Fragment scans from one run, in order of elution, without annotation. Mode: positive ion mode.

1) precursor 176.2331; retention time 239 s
m/z: 157.9981 Int.: 10000 | m/z: 146.0500 Int.: 4807 | m/z: 132.0789 Int.: 4038 | m/z: 152.9493 Int.: 3269 | m/z: 158.1167 Int.: 3076 |
m/z: 100.9900 Int.: 2788

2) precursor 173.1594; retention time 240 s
m/z: 128.9822 Int.: 10000 | m/z: 125.9881 Int.: 9415 | m/z: 132.0006 Int.: 9021 | m/z: 102.0104 Int.: 8826 | m/z: 131.9304 Int.: 7843 |
m/z: 157.9983 Int.: 7843 | m/z: 106.9030 Int.: 7648 | m/z: 131.9670 Int.: 7648 | m/z: 133.0756 Int.: 7648 | m/z: 118.0588 Int.: 7453

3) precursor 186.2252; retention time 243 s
m/z: 145.1025 Int.: 10000 | m/z: 145.9293 Int.: 7612 | m/z: 127.0937 Int.: 5391 | m/z: 163.1136 Int.: 4651 | m/z: 125.0295 Int.: 3621 |
m/z: 128.9873 Int.: 3416 | m/z: 141.9955 Int.: 2634 | m/z: 103.0622 Int.: 2593 | m/z: 159.9752 Int.: 2428 | m/z: 149.1322 Int.: 2346

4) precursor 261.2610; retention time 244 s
m/z: 168.9125 Int.: 10000 | m/z: 182.0903 Int.: 9808 | m/z: 244.9794 Int.: 8847 | m/z: 164.9867 Int.: 8271 | m/z: 223.0807 Int.: 7694 |
m/z: 259.1049 Int.: 7694 | m/z: 174.9891 Int.: 7310 | m/z: 259.0697 Int.: 5961

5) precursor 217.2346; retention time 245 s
m/z: 215.0849 Int.: 10000 | m/z: 130.0038 Int.: 9251 | m/z: 212.1534 Int.: 8870 | m/z: 200.7752 Int.: 7552 | m/z: 95.0842 Int.: 7171 |
m/z: 132.9837 Int.: 6983 | m/z: 204.9355 Int.: 6983 | m/z: 157.1039 Int.: 6040 | m/z: 157.0415 Int.: 5850 | m/z: 127.9970 Int.: 5475

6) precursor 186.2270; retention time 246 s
m/z: 145.1022 Int.: 10000 | m/z: 117.9376 Int.: 3154 | m/z: 126.9703 Int.: 2976 | m/z: 155.0555 Int.: 2856 | m/z: 128.9940 Int.: 2678 |
m/z: 147.9745 Int.: 2678 | m/z: 144.9914 Int.: 2620 | m/z: 128.1006 Int.: 2500 | m/z: 127.0937 Int.: 2440 | m/z: 113.9632 Int.: 2262

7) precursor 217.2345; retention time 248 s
m/z: 168.0061 Int.: 10000 | m/z: 191.1578 Int.: 8873 | m/z: 132.0469 Int.: 8681 | m/z: 177.0060 Int.: 7549 | m/z: 116.0223 Int.: 7362 |
m/z: 159.0603 Int.: 6796 | m/z: 155.0878 Int.: 6604 | m/z: 146.1751 Int.: 4341

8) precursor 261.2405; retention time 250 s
m/z: 95.0280 Int.: 10000 | m/z: 235.9943 Int.: 8000 | m/z: 100.9880 Int.: 7664 | m/z: 218.9101 Int.: 6000 | m/z: 206.9258 Int.: 5166 |
m/z: 241.1050 Int.: 5166 | m/z: 243.9808 Int.: 4166 | m/z: 187.9798 Int.: 2666

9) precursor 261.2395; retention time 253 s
m/z: 244.9983 Int.: 10000 | m/z: 165.9800 Int.: 8983 | m/z: 204.1190 Int.: 8471 | m/z: 174.9893 Int.: 8138 | m/z: 250.1044 Int.: 8138 |
m/z: 148.9427 Int.: 7799 | m/z: 237.0318 Int.: 7799 | m/z: 165.9621 Int.: 7460 | m/z: 173.0024 Int.: 7460 | m/z: 231.1048 Int.: 7460

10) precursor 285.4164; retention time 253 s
m/z: 225.0796 Int.: 10000 | m/z: 153.1340 Int.: 9311 | m/z: 187.1651 Int.: 7932 | m/z: 131.0041 Int.: 7239 | m/z: 253.0522 Int.: 7239 |
m/z: 266.2061 Int.: 6723 | m/z: 224.2266 Int.: 6549 | m/z: 265.2524 Int.: 6034 | m/z: 111.0802 Int.: 5860 | m/z: 142.0453 Int.: 5515

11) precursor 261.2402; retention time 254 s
m/z: 221.1443 Int.: 10000 | m/z: 158.1156 Int.: 9088 | m/z: 220.0833 Int.: 8728 | m/z: 212.9947 Int.: 7457 | m/z: 203.0201 Int.: 6728 |
m/z: 168.9694 Int.: 6182 | m/z: 198.2373 Int.: 3272 | m/z: 245.7960 Int.: 909

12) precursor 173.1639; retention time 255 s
m/z: 158.1206 Int.: 10000 | m/z: 112.9925 Int.: 9557 | m/z: 142.9906 Int.: 8665 | m/z: 132.0011 Int.: 8001 | m/z: 159.0778 Int.: 6445

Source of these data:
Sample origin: Homo sapiens
Mass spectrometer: maXis
This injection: clinical group: healthy; extract: ethanol-water (1:1); material: skin swab; method: electrospray ionization (positive), C18 reverse phase, maXis Impact
Data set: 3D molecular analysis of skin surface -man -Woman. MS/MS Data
